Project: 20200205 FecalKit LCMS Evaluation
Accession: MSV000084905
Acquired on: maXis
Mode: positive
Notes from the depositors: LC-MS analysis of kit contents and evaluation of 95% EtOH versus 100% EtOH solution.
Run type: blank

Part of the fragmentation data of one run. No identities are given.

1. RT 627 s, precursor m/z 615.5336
#mz	RA
119.060	0.15
221.092	0.20
252.105	0.13
265.202	0.14
271.157	0.15
307.306	0.18
323.137	0.13
333.149	0.14
333.258	0.19
365.256	0.13
399.240	0.14
557.377	0.19
600.717	0.13
612.477	0.18
612.567	0.35
613.335	0.54
613.568	0.31
615.540	1.00

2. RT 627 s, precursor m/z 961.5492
#mz	RA
123.018	0.04
510.199	0.05
539.240	1.00
540.242	0.44
541.235	0.05
541.271	0.05
561.223	0.18
562.216	0.05
583.223	0.05
615.253	0.11
893.561	0.43
894.568	0.25
895.557	0.05
915.544	0.27
916.560	0.14
917.556	0.08
957.650	0.07
958.343	0.08

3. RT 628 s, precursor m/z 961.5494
#mz	RA
510.199	0.06
539.184	0.04
539.239	1.00
540.239	0.41
541.252	0.08
561.230	0.10
562.226	0.05
615.253	0.11
616.257	0.11
893.563	0.41
894.564	0.33
895.575	0.09
915.540	0.28
916.544	0.14
957.993	0.05
959.004	0.05
959.782	0.06
961.547	0.06

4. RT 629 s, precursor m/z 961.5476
#mz	RA
510.199	0.05
539.239	1.00
540.242	0.28
541.250	0.10
561.221	0.16
562.221	0.08
615.255	0.19
616.261	0.06
619.235	0.06
893.563	0.34
894.564	0.22
895.571	0.10
915.544	0.20
916.545	0.08
917.546	0.05
957.660	0.06
958.001	0.06
961.543	0.05

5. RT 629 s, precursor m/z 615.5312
#mz	RA
161.093	0.09
177.069	0.08
194.099	0.09
207.075	0.08
221.094	0.12
237.102	0.08
297.119	0.11
312.141	0.11
329.155	0.09
333.267	0.11
367.165	0.08
545.614	0.09
611.580	0.08
612.570	0.13
613.322	0.17
613.438	0.11
613.590	0.12
615.530	1.00

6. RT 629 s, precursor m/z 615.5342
#mz	RA
80.912	0.06
178.050	0.05
179.051	0.05
181.066	0.08
228.954	0.06
239.101	0.05
253.129	0.05
309.150	0.07
327.131	0.05
333.287	0.05
542.992	0.05
612.546	0.08
612.567	0.09
612.619	0.11
613.318	0.16
613.510	0.10
613.602	0.09
615.533	1.00

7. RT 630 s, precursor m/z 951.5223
#mz	RA
193.071	0.07
247.808	0.07
249.182	0.08
381.197	0.08
447.226	0.07
539.240	1.00
540.247	0.41
541.248	0.10
571.256	0.07
615.273	0.15
616.251	0.16
691.557	0.09
893.558	0.24
894.557	0.10
948.329	0.10
949.500	0.11
949.778	0.09
951.516	0.49

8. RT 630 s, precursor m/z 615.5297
#mz	RA
169.065	0.05
179.083	0.07
199.010	0.05
209.058	0.06
240.953	0.05
291.227	0.05
305.254	0.08
310.305	0.06
323.125	0.05
333.265	0.06
495.096	0.05
612.548	0.06
612.601	0.12
613.254	0.09
613.310	0.20
613.508	0.11
613.563	0.09
615.528	1.00

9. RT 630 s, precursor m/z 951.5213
#mz	RA
311.067	0.06
491.255	0.06
510.201	0.08
539.240	1.00
540.233	0.22
555.354	0.06
561.227	0.07
615.265	0.14
616.280	0.08
637.237	0.10
893.568	0.24
894.562	0.09
910.997	0.06
915.540	0.12
947.757	0.08
949.711	0.07
949.779	0.08
951.519	0.34

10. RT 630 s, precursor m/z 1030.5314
#mz	RA
183.046	0.06
283.097	0.06
539.237	1.00
540.241	0.30
541.254	0.08
614.254	0.09
615.250	0.20
616.251	0.09
821.338	0.07
882.841	0.07
893.562	0.71
894.576	0.38
895.562	0.17
907.618	0.09
911.371	0.07
1013.179	0.07
1028.965	0.10
1030.532	0.06
